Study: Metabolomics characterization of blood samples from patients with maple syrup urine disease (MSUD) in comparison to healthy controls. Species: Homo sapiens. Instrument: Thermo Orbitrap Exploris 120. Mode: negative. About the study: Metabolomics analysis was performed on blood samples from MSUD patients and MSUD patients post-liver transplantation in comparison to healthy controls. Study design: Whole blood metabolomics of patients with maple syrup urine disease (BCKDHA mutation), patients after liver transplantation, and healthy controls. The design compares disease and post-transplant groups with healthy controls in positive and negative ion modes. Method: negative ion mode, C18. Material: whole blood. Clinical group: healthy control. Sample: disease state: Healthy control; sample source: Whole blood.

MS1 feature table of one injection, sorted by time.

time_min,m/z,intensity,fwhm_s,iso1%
2.35,777.553,8.4e4,3,-
2.35,504.275,8.0e4,3,-
2.35,664.420,7.5e4,3,-
2.35,872.585,6.1e4,4,-
2.35,431.194,5.9e4,4,-
2.35,633.489,4.4e4,1,-
2.35,833.519,4.4e5,9,-
2.35,855.595,2.0e5,13,-
2.35,446.336,1.7e5,4,-
2.35,339.233,1.5e5,5,-
2.35,802.597,1.4e5,12,-
2.35,403.264,1.1e5,3,-
2.35,421.332,9.6e4,6,-
2.35,498.391,9.5e4,2,-
2.35,800.545,7.9e4,5,-
2.35,437.291,7.1e4,3,-
2.35,200.859,7.0e4,4,-
2.35,417.322,6.3e4,4,-
2.35,177.038,5.0e4,2,-
2.35,119.024,4.6e4,3,-
2.36,392.292,7.1e5,24,-
2.36,458.349,5.9e5,3,35
2.36,360.193,1.9e5,2,-
2.36,444.333,1.1e5,3,-
2.36,315.235,1.0e5,2,-
2.36,435.273,9.6e4,4,-
2.36,860.539,9.6e4,9,-
2.36,585.492,7.5e4,1,-
2.36,804.612,7.4e4,21,-
2.36,383.317,7.0e4,4,-
2.36,429.179,5.8e4,1,-
2.36,162.030,4.3e4,4,-
2.36,528.310,4.4e5,5,-
2.36,351.291,2.9e5,5,29
2.36,596.526,2.5e5,11,-
2.36,359.242,2.2e5,2,-
2.36,398.328,1.5e5,2,-
2.36,335.221,1.5e5,2,-
2.36,410.328,1.1e5,5,-
2.36,332.230,5.5e4,2,-
2.37,445.332,4.9e5,5,-
2.37,470.349,2.3e5,2,35
2.37,112.986,2.2e5,52,-
2.37,449.312,1.5e5,9,-
2.37,582.510,9.6e4,11,-
2.37,299.223,7.0e4,2,-
2.37,407.309,5.4e4,2,-
2.37,706.636,1.2e5,6,-
2.37,395.263,7.5e4,4,-
2.37,185.118,7.4e4,18,-
2.37,142.975,6.2e4,5,-
2.37,789.527,5.6e4,6,-
2.37,844.563,5.4e4,6,-
2.37,353.306,2.3e5,12,-
2.37,424.343,1.7e5,4,43
2.37,306.135,8.6e4,2,-
2.37,273.979,7.5e4,9,-
2.37,443.301,6.3e4,2,-
2.37,816.570,5.5e4,2,-
2.38,537.416,6.3e5,3,39
2.38,467.374,5.5e5,5,41
2.38,736.493,4.8e5,9,58
2.38,364.211,3.1e5,4,-
2.38,313.079,1.8e5,4,-
2.38,70.059,1.2e5,3,-
2.38,737.532,8.0e4,5,-
2.38,291.233,6.2e4,2,-
2.38,480.310,6.2e5,4,-
2.38,583.473,5.3e5,2,49
2.38,347.220,4.4e5,4,-
2.38,239.060,4.3e5,4,-
2.38,377.210,3.3e5,3,-
2.38,581.455,3.3e5,2,37
2.38,456.192,2.9e5,3,47
2.38,675.414,2.0e5,2,-
2.38,342.254,1.9e5,4,-
2.38,626.277,1.9e5,4,-
2.38,339.254,1.0e5,3,-
2.38,730.308,9.1e4,5,-
2.38,282.241,7.7e4,1,-
2.38,82.028,5.8e4,7,-
2.39,325.239,6.3e5,3,22
2.39,840.576,5.5e5,10,-
2.39,636.350,4.9e5,4,29
2.39,455.195,3.8e5,4,-
2.39,399.273,3.4e5,4,-
2.39,533.458,2.3e5,3,-
2.39,622.334,2.1e5,5,-
2.39,69.808,2.1e5,3,-
2.39,724.529,1.9e5,14,50
2.39,652.324,1.7e5,2,-
2.39,676.414,1.5e5,1,-
2.39,856.569,1.3e5,4,-
2.39,726.597,1.2e5,4,-
2.39,165.038,1.1e5,36,-
2.39,203.086,1.1e5,1,-
2.39,827.564,9.3e4,9,-
2.39,491.374,8.9e4,5,-
2.39,211.134,7.9e4,11,-
2.39,116.921,6.5e4,6,-
